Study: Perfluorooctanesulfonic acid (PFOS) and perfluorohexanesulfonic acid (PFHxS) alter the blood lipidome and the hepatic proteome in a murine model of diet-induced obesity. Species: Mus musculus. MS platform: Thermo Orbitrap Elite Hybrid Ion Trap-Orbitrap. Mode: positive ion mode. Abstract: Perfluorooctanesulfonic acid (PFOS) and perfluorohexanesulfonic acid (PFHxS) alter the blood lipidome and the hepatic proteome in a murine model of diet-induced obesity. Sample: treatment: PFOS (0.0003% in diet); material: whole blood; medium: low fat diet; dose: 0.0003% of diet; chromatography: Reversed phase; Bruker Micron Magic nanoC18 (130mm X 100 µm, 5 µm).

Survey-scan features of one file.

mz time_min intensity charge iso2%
1091.276 1.77 6.0e5 1 79
358.066 1.77 5.7e5 - -
1136.245 1.77 5.1e5 1 -
637.093 1.77 4.4e5 - -
894.227 1.77 4.4e5 - -
653.414 1.77 4.1e5 - -
758.222 1.82 1.8e7 1 -
635.130 1.82 5.6e6 1 30
1005.221 1.82 1.6e6 - -
1062.229 1.82 1.3e6 - -
652.874 1.82 1.2e6 - -
1061.229 1.82 1.2e6 - -
595.137 1.82 1.0e6 1 -
696.900 1.82 9.5e5 - -
758.490 1.82 7.2e5 - -
1001.264 1.82 6.4e5 1 -
832.583 1.82 6.2e5 - -
753.175 1.82 4.0e5 - -
1225.299 1.88 5.3e6 - -
1228.298 1.88 3.9e6 1 31
1299.318 1.88 1.6e6 - -
1128.314 1.88 1.5e6 1 -
1375.336 1.88 8.1e5 - -
587.337 1.88 6.1e5 - -
1061.252 1.88 4.5e5 - -
765.156 1.92 2.1e7 1 44
1072.306 1.92 2.1e7 1 91
980.277 1.92 1.1e7 1 73
1220.343 1.92 7.3e6 1 -
1054.296 1.92 2.8e6 1 69
834.219 1.92 2.8e6 1 51
1294.362 1.92 2.2e6 1 109
630.860 1.92 1.5e6 2 -
611.184 1.92 1.3e6 - -
674.887 1.92 1.1e6 2 -
698.164 1.92 1.0e6 2 -
693.709 1.92 9.6e5 2 -
1086.321 1.92 9.0e5 - -
989.231 1.92 7.6e5 - -
1368.381 1.92 7.2e5 1 -
780.551 1.92 6.8e5 - -
693.208 1.92 6.7e5 - -
661.654 1.92 6.2e5 2 -
760.201 1.97 3.0e7 1 45
924.269 1.97 8.1e6 1 63
776.232 1.97 7.1e6 1 42
1146.325 1.97 6.4e6 1 97
911.214 1.97 3.5e6 1 62
1056.271 1.97 2.0e6 1 87
782.567 1.97 2.0e6 1 -
1087.322 1.97 1.0e6 1 -
653.375 1.97 1.0e6 - -
642.210 1.97 9.6e5 - -
824.484 1.97 8.2e5 - -
695.686 1.97 6.4e5 2 -
1132.289 1.97 5.7e5 - -
865.266 1.97 5.2e5 - -
1130.292 1.97 5.0e5 - -
906.259 2.03 1.8e7 1 66
781.187 2.03 9.7e6 1 -
929.224 2.03 8.4e6 1 61
628.195 2.03 7.2e6 1 28
998.287 2.03 7.0e6 1 78
784.185 2.03 2.0e6 1 -
780.458 2.03 1.5e6 1 -
647.166 2.03 1.3e6 1 -
586.834 2.03 1.3e6 - -
628.383 2.03 1.0e6 2 -
606.370 2.03 9.6e5 - -
987.210 2.03 8.5e5 1 -
373.081 2.03 7.3e5 - -
672.911 2.03 7.2e5 - -
650.898 2.03 6.6e5 - -
873.200 2.03 6.6e5 - -
850.251 2.08 1.3e7 1 52
499.128 2.08 1.3e7 1 17
707.169 2.08 1.2e7 1 34
760.585 2.08 6.4e6 1 9
889.232 2.08 6.2e6 - -
1003.243 2.08 6.2e6 1 77
702.213 2.08 5.8e6 1 32
890.233 2.08 5.6e6 1 42
604.354 2.08 5.6e6 1 -
648.380 2.08 5.0e6 1 -
573.147 2.08 4.0e6 1 21
758.569 2.08 2.5e6 1 -
610.312 2.08 2.2e6 - -
810.600 2.08 2.0e6 - -
575.126 2.08 1.9e6 1 -
734.569 2.08 1.7e6 1 -
709.148 2.08 1.6e6 1 -
786.600 2.08 1.5e6 - -
652.411 2.08 1.3e6 - -
476.307 2.08 1.1e6 - -
494.173 2.08 1.1e6 - -
564.821 2.08 1.1e6 - -
609.349 2.08 1.0e6 - -
705.189 2.08 9.7e5 - -
584.357 2.08 8.8e5 - -
983.254 2.08 8.3e5 1 -
